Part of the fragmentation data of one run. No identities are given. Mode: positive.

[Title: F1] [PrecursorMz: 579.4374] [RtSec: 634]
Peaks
  159.0988 55
  185.1084 51
  197.0550 58
  262.2350 61
  267.2545 52
  320.2456 82
  321.1865 55
  323.1870 580
  324.1957 173
  325.2041 702
  326.2045 130
  341.2030 56
  537.4866 55
  576.4028 60
  576.5025 107
  577.4226 519
  577.4903 58
  579.4438 999

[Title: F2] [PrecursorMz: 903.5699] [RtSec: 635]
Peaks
  503.2458 84
  521.2530 68
  537.2453 149
  538.2535 287
  539.2566 77
  565.2430 305
  566.2462 139
  581.2750 159
  607.2542 159
  608.2585 81
  624.2620 95
  625.2651 999
  626.2695 386
  627.2725 97
  885.5560 264
  886.5636 165
  887.5646 73
  903.5668 891

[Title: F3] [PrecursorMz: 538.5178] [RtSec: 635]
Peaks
  252.2534 118
  253.2566 35
  264.2540 999
  265.2575 239
  282.2665 232
  283.2689 35

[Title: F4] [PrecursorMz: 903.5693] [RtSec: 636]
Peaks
  503.2389 120
  521.2542 74
  537.2488 214
  538.2559 368
  539.2573 165
  565.2428 331
  566.2459 152
  581.2733 122
  582.2766 61
  607.2563 181
  608.2584 72
  624.2608 94
  625.2661 999
  626.2696 423
  627.2722 80
  885.5574 311
  886.5632 192
  903.5690 962

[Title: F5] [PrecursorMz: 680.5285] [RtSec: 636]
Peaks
  323.2210 30
  339.2193 22
  360.2793 102
  363.3005 24
  383.2470 45
  399.2431 141
  422.2960 25
  423.2982 22
  424.2809 311
  425.2899 68
  426.2881 38
  616.5264 387
  617.5305 120
  618.5341 53
  619.5322 23
  677.5344 120
  678.5330 70
  680.5270 999

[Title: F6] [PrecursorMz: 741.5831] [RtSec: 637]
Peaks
  163.9842 21
  166.0748 21
  184.0527 342
  269.0895 19
  315.1819 427
  316.1860 112
  317.1884 27
  333.1945 141
  334.1969 20
  375.2420 20
  614.5629 17
  695.5021 26
  696.5255 21
  723.5678 57
  725.5736 19
  738.5665 75
  739.5764 240
  741.5815 999

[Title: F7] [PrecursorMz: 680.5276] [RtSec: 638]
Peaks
  360.2807 133
  361.2816 30
  362.2939 31
  399.2420 84
  422.2993 22
  423.3049 31
  424.2790 316
  425.2834 54
  426.2906 39
  545.4868 31
  609.4882 22
  613.5291 65
  616.5282 341
  617.5302 139
  618.5332 19
  677.5328 104
  678.5355 70
  680.5252 999

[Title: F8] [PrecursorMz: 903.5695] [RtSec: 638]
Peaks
  537.2495 169
  538.2568 358
  539.2595 151
  565.2471 337
  566.2477 126
  581.2792 154
  607.2493 163
  624.2612 110
  625.2667 999
  626.2695 321
  628.2401 109
  629.2398 140
  630.2382 129
  885.5599 275
  886.5617 180
  901.6046 118
  901.6872 137
  903.5690 716

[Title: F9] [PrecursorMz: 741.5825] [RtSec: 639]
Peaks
  182.0574 26
  184.0516 306
  196.0726 21
  315.1811 412
  316.1856 68
  323.2699 24
  331.1751 40
  333.1930 162
  334.1942 49
  349.1912 26
  469.3121 26
  723.5726 63
  724.5810 21
  725.6061 20
  738.5563 42
  739.5718 142
  739.6658 20
  741.5835 999

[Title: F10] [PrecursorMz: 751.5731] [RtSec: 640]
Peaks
  347.2105 7
  361.2620 10
  469.3091 23
  470.3111 8
  497.3604 6
  709.5299 6
  748.5649 10
  748.6417 8
  749.5422 6
  749.6226 9
  751.5721 999

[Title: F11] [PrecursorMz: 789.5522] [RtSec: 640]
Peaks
  207.0818 14
  235.0806 21
  279.0726 103
  297.0855 68
  353.1512 19
  505.2800 18
  617.4043 41
  618.4058 21
  674.4643 15
  677.4301 60
  678.4262 21
  729.5322 85
  730.5331 44
  731.5415 15
  786.0522 25
  786.5870 150
  787.5938 99
  789.5533 999

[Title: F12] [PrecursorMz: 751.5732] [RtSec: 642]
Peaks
  347.2122 6
  361.2652 5
  469.3109 21
  470.3137 5
  694.5399 16
  695.5485 14
  748.5624 6
  748.6356 12
  749.5562 8
  751.5727 999

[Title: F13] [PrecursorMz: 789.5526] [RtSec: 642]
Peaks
  207.0828 20
  233.0643 18
  235.0797 21
  279.0736 177
  297.0839 104
  298.0876 20
  353.1512 26
  505.2794 18
  617.4039 48
  618.4024 19
  677.4258 44
  678.4393 16
  729.5313 118
  730.5363 43
  731.5361 19
  786.5914 139
  787.5933 105
  789.5522 999

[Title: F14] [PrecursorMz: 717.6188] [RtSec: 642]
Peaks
  108.0182 219
  334.3012 35
  349.1880 30
  352.3114 955
  353.3152 267
  398.3009 80
  416.3127 999
  417.3158 249
  418.3123 67
  461.3303 177
  462.3329 49
  714.0229 39
  714.5260 58
  715.0317 54
  715.5372 31

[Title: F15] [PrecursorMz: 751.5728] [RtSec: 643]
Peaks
  184.0533 11
  347.2122 8
  361.2628 14
  374.3054 7
  438.2950 13
  469.3100 24
  470.3074 6
  480.3093 6
  631.5534 6
  691.5042 9
  694.5452 70
  695.5481 36
  696.5444 7
  709.5194 7
  748.5540 24
  748.6412 12
  749.5594 24
  751.5732 999

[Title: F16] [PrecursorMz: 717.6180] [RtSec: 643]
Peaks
  108.0177 230
  334.3005 51
  349.1900 45
  352.3121 999
  353.3159 237
  354.3175 40
  398.3009 83
  416.3130 970
  417.3163 273
  418.3143 59
  461.3314 121
  462.3362 36
  714.5278 38
  715.0301 36

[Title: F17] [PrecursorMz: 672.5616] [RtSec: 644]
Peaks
  90.0045 49
  108.0177 250
  334.3004 95
  352.3120 999
  353.3152 240
  398.3031 44
  416.3124 392
  417.3162 103
  422.3014 69
  612.5311 68

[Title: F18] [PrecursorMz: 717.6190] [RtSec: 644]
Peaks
  90.0049 40
  108.0176 254
  334.3005 35
  349.1917 46
  352.3117 999
  353.3163 240
  354.3208 30
  398.3031 59
  416.3126 810
  417.3163 205
  418.3119 62
  461.3314 69
  714.0188 30
  714.5298 72
  715.5300 35

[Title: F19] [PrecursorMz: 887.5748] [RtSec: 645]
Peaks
  531.2375 90
  532.2407 42
  549.2468 90
  559.2326 80
  560.2358 32
  591.2596 999
  592.2632 397
  593.2670 73
  608.2628 130
  609.2705 468
  610.2752 183
  611.2760 47
  869.5620 116
  870.5686 65
  884.6285 68
  885.6362 64
  887.5735 269

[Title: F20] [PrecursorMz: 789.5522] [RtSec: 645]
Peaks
  207.0850 22
  233.0636 55
  251.0759 47
  261.0589 25
  279.0726 262
  280.0762 57
  297.0841 197
  298.0889 49
  353.1501 20
  617.4039 40
  677.4258 49
  678.4437 18
  729.5323 124
  730.5315 46
  731.5319 18
  786.5905 97
  787.5961 65
  789.5527 999

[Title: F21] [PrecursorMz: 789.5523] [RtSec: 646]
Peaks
  233.0641 72
  251.0758 43
  261.0605 29
  279.0725 280
  280.0748 63
  297.0832 213
  298.0880 41
  307.1445 22
  353.1509 55
  505.2711 19
  617.4029 25
  618.4023 19
  677.4183 43
  729.5288 115
  730.5292 45
  786.5940 63
  787.5985 41
  789.5524 999

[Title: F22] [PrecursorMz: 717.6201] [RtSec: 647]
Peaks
  108.0183 181
  147.0891 33
  184.0510 38
  334.2990 45
  349.1894 387
  350.1941 87
  352.3116 999
  353.3149 248
  398.3015 46
  416.3117 883
  417.3149 278
  418.3151 51
  461.3313 145
  462.3415 40
  714.0225 66
  714.5269 182
  715.0211 97
  715.5582 127

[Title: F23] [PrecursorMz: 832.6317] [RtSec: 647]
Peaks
  179.0900 14
  355.1773 10
  513.4261 14
  523.2353 19
  663.4960 9
  707.5114 12
  719.4788 16
  720.4827 12
  766.5735 15
  769.6025 10
  793.6125 12
  828.6927 14
  829.5120 10
  829.6323 83
  830.0867 11
  830.6277 80
  831.1253 10
  832.6298 999

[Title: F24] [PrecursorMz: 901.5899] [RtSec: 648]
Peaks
  531.2370 102
  532.2403 40
  559.2322 99
  560.2359 31
  563.2628 126
  564.2678 51
  590.2519 39
  591.2592 999
  592.2623 413
  593.2657 90
  622.2781 90
  623.2856 310
  624.2894 108
  625.2850 36
  869.5618 189
  870.5673 118
  871.5659 39
  901.5879 341

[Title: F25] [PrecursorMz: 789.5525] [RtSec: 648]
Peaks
  135.0930 19
  207.0812 19
  233.0620 77
  251.0782 33
  261.0619 38
  279.0725 270
  280.0765 62
  297.0832 159
  505.2787 24
  617.4041 26
  677.4183 29
  678.4384 35
  729.5291 112
  730.5303 40
  785.6166 24
  786.6314 51
  787.6030 85
  789.5527 999

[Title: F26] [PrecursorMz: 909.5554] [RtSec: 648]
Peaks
  537.2241 244
  538.2297 149
  555.2368 230
  556.2393 85
  581.2166 141
  582.2211 82
  587.2618 132
  588.2666 44
  613.2420 216
  614.2467 54
  628.2415 140
  629.2344 200
  630.2376 117
  631.2520 999
  632.2554 432
  633.2572 67
  907.5473 53
  909.5547 873

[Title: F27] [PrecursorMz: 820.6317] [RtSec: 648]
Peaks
  184.0525 14
  635.5552 5
  753.5505 8
  759.5295 20
  760.5376 9
  817.6318 11
  818.6157 21
  820.6319 999

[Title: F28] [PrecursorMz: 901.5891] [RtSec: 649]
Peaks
  531.2361 102
  559.2333 91
  560.2366 34
  563.2634 137
  564.2673 56
  590.2525 50
  591.2599 999
  592.2625 413
  593.2658 99
  607.2548 35
  622.2801 95
  623.2856 320
  624.2903 126
  625.2703 51
  869.5641 151
  870.5644 99
  901.5873 255

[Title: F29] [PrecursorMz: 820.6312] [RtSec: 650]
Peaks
  184.0523 12
  496.3250 7
  635.5372 9
  753.5378 5
  759.5293 21
  760.5338 6
  817.6111 10
  817.6624 9
  818.6151 15
  820.6317 999

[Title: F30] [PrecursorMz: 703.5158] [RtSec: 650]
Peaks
  95.0545 9
  255.1969 9
  286.1313 15
  304.1419 22
  311.2605 19
  322.1537 29
  350.1490 17
  409.3772 11
  434.2899 14
  462.2807 14
  479.2578 32
  591.3861 150
  592.3905 54
  593.3935 10
  647.4489 10
  700.5518 11
  701.5689 15
  703.5140 999

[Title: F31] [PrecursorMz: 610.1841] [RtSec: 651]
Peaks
  73.0113 94
  149.0203 169
  167.0327 138
  221.0665 208
  239.0783 362
  240.0794 87
  266.9849 143
  281.0373 141
  284.9968 362
  285.9963 88
  299.0491 342
  300.0494 111
  355.0602 999
  356.0606 362
  357.0578 182
  400.9779 103
  415.0295 121
  418.9890 147

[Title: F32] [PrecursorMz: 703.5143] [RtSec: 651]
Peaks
  286.1286 8
  304.1432 9
  311.2627 6
  322.1551 10
  350.1489 10
  409.3783 6
  434.2823 6
  461.2469 5
  462.2820 8
  479.2600 44
  480.2599 10
  591.3858 155
  592.3894 55
  593.3989 8
  647.4522 6
  700.5535 6
  701.5366 10
  703.5140 999

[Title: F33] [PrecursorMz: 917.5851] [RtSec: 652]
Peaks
  551.2640 999
  552.2692 572
  553.2735 164
  579.2576 43
  607.2543 63
  608.2598 35
  638.2737 58
  639.2815 458
  640.2838 200
  641.2824 45
  830.5754 95
  831.5734 63
  885.5577 33
  917.5848 555

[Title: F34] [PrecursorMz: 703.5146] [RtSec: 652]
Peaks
  97.0693 6
  255.1984 8
  286.1285 5
  311.2598 7
  322.1515 11
  350.1500 10
  367.1272 10
  434.2852 8
  462.2754 8
  479.2584 40
  480.2640 13
  591.3859 170
  592.3893 60
  593.3965 12
  647.4531 6
  700.5749 7
  701.5544 20
  703.5137 999

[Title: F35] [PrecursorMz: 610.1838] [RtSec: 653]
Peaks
  73.0120 94
  149.0201 162
  167.0327 145
  221.0672 232
  239.0784 380
  240.0792 92
  266.9861 161
  281.0380 105
  284.9969 363
  285.9977 126
  299.0498 336
  300.0484 107
  301.0473 97
  355.0610 999
  356.0602 299
  357.0582 190
  400.9764 100
  418.9891 135

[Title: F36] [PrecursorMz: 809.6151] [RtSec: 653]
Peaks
  527.3535 15
  583.2520 5
  806.6018 6
  807.6116 6
  809.6144 999

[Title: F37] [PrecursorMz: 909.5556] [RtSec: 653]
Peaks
  537.2241 226
  538.2292 75
  555.2363 231
  556.2381 72
  581.2137 134
  582.2194 50
  587.2606 136
  588.2645 55
  613.2430 157
  614.2445 64
  629.2307 31
  631.2535 999
  632.2561 430
  633.2576 76
  909.5552 812

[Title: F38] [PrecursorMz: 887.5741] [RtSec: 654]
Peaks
  531.2371 113
  532.2408 45
  548.2404 33
  549.2481 78
  559.2329 88
  560.2360 35
  591.2596 999
  592.2621 411
  593.2651 84
  608.2629 135
  609.2701 480
  610.2735 194
  611.2773 37
  869.5623 110
  870.5658 74
  887.5737 245

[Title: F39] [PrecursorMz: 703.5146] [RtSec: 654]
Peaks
  97.0698 15
  135.0898 10
  203.1616 11
  255.1941 8
  294.1988 8
  311.2619 9
  409.3744 12
  410.3796 8
  416.2552 9
  479.2561 36
  480.2592 12
  591.3850 163
  592.3895 71
  593.3860 17
  700.5737 17
  701.5484 35
  702.0128 15
  703.5140 999

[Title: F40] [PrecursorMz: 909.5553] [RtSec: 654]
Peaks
  511.2460 34
  537.2233 265
  538.2295 97
  555.2351 225
  556.2395 88
  581.2150 111
  582.2208 55
  587.2628 152
  588.2691 45
  613.2415 218
  614.2444 67
  631.2528 999
  632.2574 429
  633.2617 90
  909.5547 871

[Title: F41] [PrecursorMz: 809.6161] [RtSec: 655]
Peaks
  184.0525 7
  527.3570 14
  528.3520 5
  555.2119 6
  583.2477 6
  753.5817 5
  806.6129 15
  806.6694 8
  807.6161 9
  807.6806 6
  809.6149 999

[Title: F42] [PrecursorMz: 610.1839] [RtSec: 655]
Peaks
  73.0115 102
  149.0183 147
  167.0328 156
  221.0670 163
  239.0772 393
  240.0780 96
  266.9854 113
  281.0383 181
  284.9974 247
  299.0497 418
  300.0468 93
  355.0603 999
  355.2141 122
  356.0580 336
  357.0575 160
  357.2134 268
  415.0276 86
  608.6708 147

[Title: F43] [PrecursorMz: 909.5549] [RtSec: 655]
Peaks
  511.2414 43
  537.2244 332
  538.2282 112
  555.2338 219
  556.2360 91
  581.2159 144
  582.2181 61
  587.2611 148
  588.2646 53
  599.2260 31
  613.2433 179
  614.2446 87
  631.2521 999
  632.2560 386
  633.2583 84
  909.5546 798

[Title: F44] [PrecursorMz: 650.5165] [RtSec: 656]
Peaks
  330.2666 105
  331.2721 30
  332.2823 47
  348.2765 21
  394.2675 278
  395.2702 63
  396.2641 18
  586.5159 385
  587.5214 163
  588.5267 35
  647.4448 13
  650.5156 999

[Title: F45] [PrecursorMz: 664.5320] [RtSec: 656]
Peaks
  123.0370 15
  206.1326 20
  279.1054 21
  344.2838 118
  345.2849 36
  346.2981 38
  408.2851 351
  409.2870 113
  410.2830 22
  422.3002 36
  600.5320 358
  601.5381 137
  602.5400 34
  661.4725 34
  661.5298 26
  662.4941 14
  662.5495 17
  664.5316 999

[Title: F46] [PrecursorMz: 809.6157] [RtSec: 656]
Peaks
  109.0710 18
  184.0547 61
  224.1831 16
  270.9743 10
  350.2654 10
  399.1905 11
  535.3914 11
  555.2202 41
  555.3952 12
  583.2404 26
  671.4722 11
  742.5808 12
  753.5833 26
  806.6118 41
  807.4125 12
  807.5366 10
  807.6378 28
  809.6147 999

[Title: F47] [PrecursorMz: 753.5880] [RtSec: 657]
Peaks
  361.2631 87
  362.2711 21
  365.2897 28
  392.2834 30
  447.2804 23
  447.3244 35
  469.3180 22
  497.3437 312
  498.3417 67
  499.3441 30
  621.5452 30
  709.5076 25
  750.5220 24
  750.5793 31
  751.4453 20
  751.5475 26
  751.5958 46
  753.5875 999

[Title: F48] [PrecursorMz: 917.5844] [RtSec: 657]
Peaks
  503.2432 90
  521.2524 72
  552.2698 144
  565.2432 127
  579.2599 373
  580.2627 193
  606.2482 81
  607.2542 294
  608.2580 115
  639.2814 718
  640.2853 309
  641.2863 53
  799.5569 84
  800.5586 62
  885.5579 413
  886.5594 304
  887.5661 71
  917.5844 999

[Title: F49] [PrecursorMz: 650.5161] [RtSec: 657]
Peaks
  137.0551 18
  330.2663 127
  331.2673 24
  332.2811 43
  348.2795 17
  394.2679 251
  395.2716 61
  586.5154 415
  587.5189 180
  588.5245 33
  635.4893 13
  647.4413 15
  650.5155 999

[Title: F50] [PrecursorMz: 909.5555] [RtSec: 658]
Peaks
  511.2386 58
  537.2242 248
  538.2289 113
  555.2343 228
  556.2330 93
  581.2145 136
  582.2191 79
  587.2617 96
  588.2627 36
  613.2411 175
  614.2466 71
  629.2264 114
  630.2320 86
  631.2523 999
  632.2540 392
  633.2568 102
  905.6317 34
  909.5544 887

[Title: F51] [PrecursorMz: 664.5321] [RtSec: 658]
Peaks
  279.1057 510
  280.1143 119
  344.2848 80
  408.2845 205
  409.2838 83
  422.3018 186
  423.2979 91
  439.1991 169
  495.2618 462
  496.2683 159
  551.3255 388
  552.3311 130
  600.5302 348
  601.5313 138
  607.3931 137
  661.4877 457
  662.4874 208
  664.5296 999

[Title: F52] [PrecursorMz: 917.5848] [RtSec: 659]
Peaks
  503.2419 115
  521.2524 87
  552.2714 179
  565.2443 190
  566.2479 71
  579.2593 485
  580.2635 251
  606.2477 100
  607.2551 337
  608.2587 133
  639.2820 816
  640.2856 340
  641.2891 79
  799.5562 115
  885.5591 473
  886.5608 289
  887.5654 81
  917.5851 999

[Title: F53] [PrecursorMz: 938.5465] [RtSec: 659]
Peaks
  525.2119 44
  555.1852 119
  556.1904 66
  574.2422 42
  601.2295 999
  602.2321 537
  603.2305 253
  604.2336 54
  628.2154 87
  629.2258 264
  630.2280 113
  631.2250 55
  660.2442 185
  661.2467 131
  662.2502 44
  879.5331 104
  880.5347 62
  938.5463 88

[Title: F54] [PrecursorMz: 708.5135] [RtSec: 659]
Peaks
  439.1985 153
  440.2018 36
  495.2628 819
  496.2664 260
  497.2693 40
  551.3262 978
  552.3301 310
  553.3332 66
  607.3914 999
  608.3934 385
  609.3948 86
  663.4544 839
  664.4578 374
  665.4647 75

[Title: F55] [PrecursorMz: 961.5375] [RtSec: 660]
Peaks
  547.1928 39
  579.2203 514
  580.2240 213
  581.2230 139
  582.2202 47
  623.2122 999
  624.2160 545
  625.2126 319
  626.2103 76
  651.2068 643
  652.2091 275
  653.2125 174
  682.2263 845
  683.2297 510
  684.2305 230
  685.2357 63
  686.2289 33
  961.5370 93

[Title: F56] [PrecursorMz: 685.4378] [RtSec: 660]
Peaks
  685.4377 999

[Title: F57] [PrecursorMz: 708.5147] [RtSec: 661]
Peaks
  439.1982 154
  440.2029 40
  495.2632 848
  496.2665 283
  497.2707 48
  551.3278 999
  552.3312 390
  553.3348 76
  607.3911 975
  608.3945 426
  609.3975 81
  663.4547 728
  664.4576 353
  665.4611 84

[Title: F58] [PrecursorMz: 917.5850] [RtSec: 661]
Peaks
  503.2418 91
  552.2701 185
  565.2468 127
  579.2593 393
  580.2645 180
  581.2687 62
  593.2426 75
  606.2475 75
  607.2568 276
  608.2592 91
  639.2833 895
  640.2865 338
  641.2844 71
  643.2786 98
  799.5555 96
  885.5594 355
  886.5643 200
  917.5848 999

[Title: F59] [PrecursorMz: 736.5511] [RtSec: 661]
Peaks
  74.0612 96
  75.0639 16
  358.2989 23
  416.3082 175
  417.3098 46
  480.3075 286
  481.3126 98
  482.3128 20
  495.2658 12
  551.3304 15
  614.5502 33
  615.5516 16
  630.5473 18
  669.5419 31
  672.5569 289
  673.5590 129
  674.5676 18
  736.5551 999

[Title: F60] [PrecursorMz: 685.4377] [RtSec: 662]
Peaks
  685.4376 999

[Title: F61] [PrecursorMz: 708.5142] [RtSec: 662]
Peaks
  439.1983 166
  440.2030 47
  495.2626 908
  496.2656 264
  497.2699 52
  551.3270 999
  552.3308 384
  553.3348 69
  607.3911 927
  608.3945 386
  609.3984 72
  663.4550 705
  664.4584 343
  665.4615 74

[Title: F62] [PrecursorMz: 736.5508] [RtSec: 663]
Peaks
  74.0613 61
  358.3011 17
  416.3081 150
  417.3132 41
  418.3246 22
  419.3266 8
  480.3082 258
  481.3107 78
  482.3071 16
  614.5466 35
  615.5623 16
  630.5441 24
  669.5425 20
  672.5551 261
  673.5614 130
  674.5603 33
  736.5551 999

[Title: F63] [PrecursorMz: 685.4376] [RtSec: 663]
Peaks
  685.4374 999

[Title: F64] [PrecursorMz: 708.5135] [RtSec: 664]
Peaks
  439.2000 145
  440.2012 53
  495.2626 921
  496.2653 310
  497.2693 51
  551.3276 945
  552.3315 385
  553.3331 67
  607.3910 999
  608.3958 432
  609.3983 122
  663.4552 681
  664.4584 294
  665.4614 77

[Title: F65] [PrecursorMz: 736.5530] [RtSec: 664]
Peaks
  358.2943 15
  416.3081 199
  417.3124 47
  418.3228 22
  480.3075 280
  481.3132 80
  481.3620 56
  482.3095 29
  482.3701 18
  483.3704 18
  614.5505 45
  630.5449 23
  669.5433 35
  670.5430 16
  672.5560 284
  673.5584 117
  674.5607 28
  736.5541 999

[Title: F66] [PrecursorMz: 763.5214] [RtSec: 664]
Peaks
  85.0689 49
  101.0401 999
  102.0437 40
  102.0974 65
  146.9538 63
  196.0756 120
  377.2239 72
  378.2225 41
  394.3269 43
  395.3253 106
  440.3202 80
  458.3283 95
  459.3229 53
  701.5819 43
  707.5083 66
  759.6157 40
  760.6385 509
  761.6478 358

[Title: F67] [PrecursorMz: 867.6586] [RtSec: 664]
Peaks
  90.9427 6
  104.0760 6
  237.0633 6
  355.0566 9
  373.1864 7
  585.4019 13
  591.2620 115
  592.2643 42
  593.2804 9
  796.5132 5
  796.6115 6
  797.5289 7
  799.5823 7
  811.4700 6
  812.4739 5
  864.6061 6
  865.6929 8
  867.6588 999

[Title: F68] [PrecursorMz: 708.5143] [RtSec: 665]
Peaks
  439.1967 151
  440.2014 41
  495.2625 954
  496.2662 323
  497.2712 97
  551.3286 999
  552.3300 390
  553.3342 81
  607.3919 979
  608.3942 420
  609.3984 58
  639.4977 97
  663.4554 676
  664.4595 361
  665.4609 110
  705.5192 32
  705.5621 41

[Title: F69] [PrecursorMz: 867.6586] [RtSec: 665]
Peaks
  104.0758 7
  585.3995 7
  591.2602 40
  592.2600 16
  593.2706 9
  796.5217 7
  799.5773 11
  800.5725 8
  811.4975 6
  865.6866 8
  867.6597 999

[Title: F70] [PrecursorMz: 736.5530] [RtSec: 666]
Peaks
  74.0621 54
  97.0709 72
  416.3082 252
  480.3094 221
  481.3128 85
  481.3603 140
  483.3803 96
  600.5309 43
  614.5528 64
  669.5433 77
  670.5503 64
  672.5577 390
  673.5557 136
  674.5605 44
  733.5773 56
  734.5496 49
  734.6057 47
  736.5540 999

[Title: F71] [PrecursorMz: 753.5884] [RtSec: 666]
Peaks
  163.9888 13
  361.2657 30
  371.2480 13
  469.3102 139
  470.3116 44
  497.3404 171
  498.3345 22
  499.3492 13
  615.5747 14
  620.5566 29
  621.5460 35
  622.5535 12
  691.5153 20
  750.5746 20
  751.4720 17
  751.5789 25
  751.6332 25
  753.5886 999

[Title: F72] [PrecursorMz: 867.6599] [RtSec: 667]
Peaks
  104.0764 7
  267.1079 8
  585.4028 8
  591.2559 7
  592.2705 7
  796.5172 12
  797.5190 5
  799.5653 26
  800.5811 6
  864.5978 8
  864.6723 6
  865.6051 6
  865.6716 11
  867.6592 999

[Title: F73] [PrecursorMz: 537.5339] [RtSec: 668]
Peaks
  281.2825 156
  282.2664 999
  283.2689 171
  299.2929 199
  300.2978 44

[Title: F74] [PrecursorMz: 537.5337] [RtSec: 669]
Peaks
  281.2818 166
  282.2660 999
  283.2689 203
  299.2929 184
  300.2965 37
  537.5358 31

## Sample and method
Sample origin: Sarcophyton glaucum
MS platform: maXis
Extract: dichloromethane-methanol (1:1)
Strain: S. glaucum clade F
Method: C18 reverse phase, ESI positive, maXis
Material: soft coral crude extract
Setting: KB Channel
Latitude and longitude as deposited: 7.31 N, 134.52 E
Data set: Sarcophyton coral samples from Palau
Keywords: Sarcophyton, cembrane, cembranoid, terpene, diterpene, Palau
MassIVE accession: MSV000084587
